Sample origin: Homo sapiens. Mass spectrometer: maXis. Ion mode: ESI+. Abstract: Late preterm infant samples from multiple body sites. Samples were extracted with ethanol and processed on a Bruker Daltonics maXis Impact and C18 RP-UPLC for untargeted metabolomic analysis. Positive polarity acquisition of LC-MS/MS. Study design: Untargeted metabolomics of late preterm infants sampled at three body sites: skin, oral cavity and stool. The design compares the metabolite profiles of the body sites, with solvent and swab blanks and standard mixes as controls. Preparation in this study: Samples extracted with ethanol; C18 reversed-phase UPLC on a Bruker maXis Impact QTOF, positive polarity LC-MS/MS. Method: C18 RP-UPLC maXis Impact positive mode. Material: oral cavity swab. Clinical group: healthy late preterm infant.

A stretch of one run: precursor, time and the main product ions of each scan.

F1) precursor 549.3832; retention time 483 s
115.075 0.6
155.066 0.6
233.080 1.1
337.109 4.2
338.110 1.3
381.186 0.9
421.220 1.3
545.420 0.9
546.412 12.8
546.486 0.8
546.861 0.8
547.375 4.6
547.410 3.1
549.383 100.0

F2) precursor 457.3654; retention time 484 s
121.103 2.1
133.103 3.9
135.118 3.0
149.134 2.8
161.135 3.1
173.133 3.5
175.149 3.8
187.149 4.2
193.162 3.7
215.146 3.7
403.343 4.9
421.352 42.5
422.353 12.4
437.347 13.8
438.351 5.4
439.363 11.8
440.367 3.9
455.357 100.0

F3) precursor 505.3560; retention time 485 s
127.036 0.6
156.078 0.7
337.168 2.0
338.178 0.7
377.196 1.2
502.387 12.9
503.296 0.7
503.344 1.9
503.390 4.7
505.356 100.0

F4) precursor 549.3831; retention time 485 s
142.063 1.1
233.080 1.4
337.108 6.4
338.106 1.3
381.198 1.0
421.222 1.2
545.409 4.2
546.413 100.0
547.306 1.2
547.369 7.3
547.416 28.0
549.383 96.3

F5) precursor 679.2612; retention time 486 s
243.098 1.3
337.108 43.7
338.111 8.9
339.113 1.1
365.140 100.0
366.142 21.7
367.148 3.4
676.484 1.3
677.489 24.4

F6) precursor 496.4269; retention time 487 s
71.088 3.8
85.104 6.1
89.062 22.2
107.086 3.2
121.103 3.6
133.088 22.9
141.166 3.1
177.113 9.8
283.179 8.4
365.197 8.3
385.152 6.2
429.334 4.4
441.212 18.7
442.216 3.6
479.398 3.4
493.334 13.5
494.334 7.9
494.573 100.0

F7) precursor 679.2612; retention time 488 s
89.062 1.2
140.072 2.0
158.084 2.4
184.076 4.4
215.129 1.1
337.046 1.3
337.108 49.7
338.112 8.9
365.140 100.0
366.144 22.2
367.147 3.8
496.409 2.0
497.411 1.1
514.415 9.4
515.422 3.4
516.424 1.7
677.241 1.2
677.485 8.4

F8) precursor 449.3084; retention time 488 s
89.061 10.3
95.087 6.2
121.103 3.3
123.118 3.5
133.088 6.8
135.118 3.1
147.120 3.5
177.113 4.1
239.151 4.2
363.266 4.8
389.341 4.4
417.338 4.4
447.335 5.0
449.308 100.0

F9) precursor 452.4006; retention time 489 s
71.090 14.6
89.062 29.9
95.088 15.8
109.103 16.4
133.087 56.5
135.118 13.8
149.137 13.0
163.113 12.3
175.113 13.4
177.116 13.2
239.153 18.1
333.247 13.6
389.351 26.9
417.342 72.9
418.344 15.7
435.348 13.0
449.309 100.0
450.314 68.1

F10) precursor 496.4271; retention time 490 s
85.105 2.5
89.061 3.7
95.088 1.9
133.088 7.7
149.137 2.1
177.114 4.7
365.196 5.2
385.149 2.2
393.195 1.9
412.334 1.9
429.347 2.3
430.341 2.0
441.217 8.9
443.346 2.2
457.337 1.9
493.336 9.7
494.337 8.5
494.571 100.0

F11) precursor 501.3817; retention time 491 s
109.103 1.1
377.205 1.3
442.218 1.3
498.281 4.5
499.292 1.9
499.379 5.3
501.381 100.0

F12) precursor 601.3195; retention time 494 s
177.030 2.6
179.069 13.8
215.046 1.8
259.037 13.3
315.100 37.7
316.105 6.1
443.185 3.1
445.201 2.0
471.182 9.9
472.187 2.2
499.249 10.6
500.251 2.7
501.265 5.0
527.245 15.4
528.248 4.0
545.254 14.9
546.259 4.0
601.319 100.0

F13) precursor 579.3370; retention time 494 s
152.996 6.1
162.980 8.1
180.991 50.9
199.002 7.9
216.992 6.8
219.007 7.0
235.002 31.0
237.054 8.8
244.987 19.9
262.998 100.0
264.001 9.2
281.009 3.5
291.067 3.3
319.062 14.5
337.073 3.9
375.126 5.1
393.136 5.1
449.201 7.4

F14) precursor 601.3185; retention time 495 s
177.030 3.1
179.069 14.1
259.037 16.3
315.100 41.6
316.104 4.8
427.189 1.9
443.186 4.1
445.200 1.7
471.181 9.2
472.187 2.4
499.248 11.6
500.252 2.7
501.263 4.3
527.244 16.0
528.246 4.4
545.255 16.9
546.259 4.5
601.318 100.0

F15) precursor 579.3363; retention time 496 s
152.996 7.5
162.981 7.7
180.991 46.0
199.003 9.3
216.991 8.2
219.007 9.5
235.002 32.5
237.054 10.0
244.987 18.6
262.997 100.0
264.001 8.2
281.009 4.0
291.065 4.3
293.118 3.5
319.061 14.2
375.123 5.0
393.135 5.4
449.198 6.8

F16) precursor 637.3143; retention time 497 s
147.118 6.4
189.166 1.2
239.050 3.1
295.113 2.1
337.027 19.5
338.032 2.1
393.090 28.5
394.094 5.0
395.099 1.0
449.150 1.2
469.124 4.5
525.187 28.2
526.190 8.4
527.195 1.2
581.250 100.0
582.253 31.9
583.255 6.1
637.313 44.2

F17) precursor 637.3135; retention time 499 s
147.118 8.5
189.165 1.6
239.049 4.4
295.112 2.3
337.027 27.7
338.029 3.3
393.090 38.4
394.093 6.0
449.157 1.4
469.122 5.7
470.127 1.3
525.186 31.6
526.190 8.3
527.190 1.6
581.249 100.0
582.253 31.6
583.255 5.9
637.313 37.3

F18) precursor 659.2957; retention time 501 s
89.061 2.0
138.093 2.0
261.108 1.8
267.172 2.0
337.103 4.0
496.436 1.9
583.249 2.8
639.316 2.7
656.443 4.8
657.361 2.3
657.459 25.3
659.296 100.0

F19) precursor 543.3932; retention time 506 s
177.054 2.3
179.076 1.6
207.064 1.7
217.106 1.6
223.062 5.5
251.059 9.5
269.056 1.6
325.133 2.2
337.107 4.5
541.411 12.1
543.394 100.0

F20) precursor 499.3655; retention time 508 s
313.274 2.4
496.347 2.5
496.577 8.9
497.332 3.7
497.386 13.4
497.580 2.9
499.366 100.0

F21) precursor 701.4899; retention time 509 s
133.090 0.7
184.077 1.7
309.277 0.7
310.283 1.2
311.289 1.6
337.101 1.1
339.293 2.4
365.140 2.9
403.240 0.6
439.390 0.8
563.553 1.3
659.288 1.0
698.518 0.6
699.467 3.0
701.489 100.0

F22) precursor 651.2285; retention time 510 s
309.282 17.4
310.284 3.7
337.108 100.0
338.112 17.8
339.115 3.5
648.439 1.2
649.442 1.5

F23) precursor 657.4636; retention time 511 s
147.114 0.6
310.288 1.5
311.287 0.7
337.108 1.3
338.110 0.9
339.119 0.9
654.434 0.7
654.475 0.8
655.448 1.9
657.462 100.0

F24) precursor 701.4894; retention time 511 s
97.103 1.9
133.089 2.2
184.074 2.7
279.276 1.4
285.069 1.5
309.280 2.1
311.286 1.9
339.293 8.9
340.294 1.6
364.254 1.6
365.137 4.7
439.378 1.6
563.549 3.3
659.294 2.1
697.979 2.3
698.481 2.5
699.493 5.4
701.488 100.0

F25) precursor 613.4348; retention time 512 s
133.099 0.7
177.115 0.8
203.022 0.5
295.226 0.5
309.281 1.0
310.280 1.0
317.174 3.8
318.178 0.6
427.364 1.2
610.412 0.8
611.414 10.0
611.913 5.2
613.435 100.0

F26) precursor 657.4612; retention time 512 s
131.074 1.6
189.121 1.9
189.169 1.5
310.287 1.5
311.288 1.5
338.112 2.3
343.223 1.5
654.446 2.1
655.441 5.8
657.462 100.0

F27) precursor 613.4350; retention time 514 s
125.100 2.3
133.101 2.6
149.096 2.5
279.239 2.3
317.174 10.0
337.105 3.1
425.347 2.1
427.357 2.9
428.358 2.4
610.414 5.5
611.410 16.4
611.912 11.3
613.434 100.0

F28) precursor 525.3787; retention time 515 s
95.086 1.9
109.103 2.1
149.063 1.8
211.098 7.6
217.161 2.3
267.124 3.2
313.275 2.3
465.335 2.2
522.351 3.7
522.603 10.2
523.365 40.2
523.607 7.2
525.381 100.0

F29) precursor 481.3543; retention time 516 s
97.106 2.9
478.347 8.4
479.337 4.4
481.355 100.0

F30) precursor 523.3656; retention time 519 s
95.087 4.9
184.071 4.4
309.281 7.8
520.590 6.3
521.349 37.2
523.366 100.0
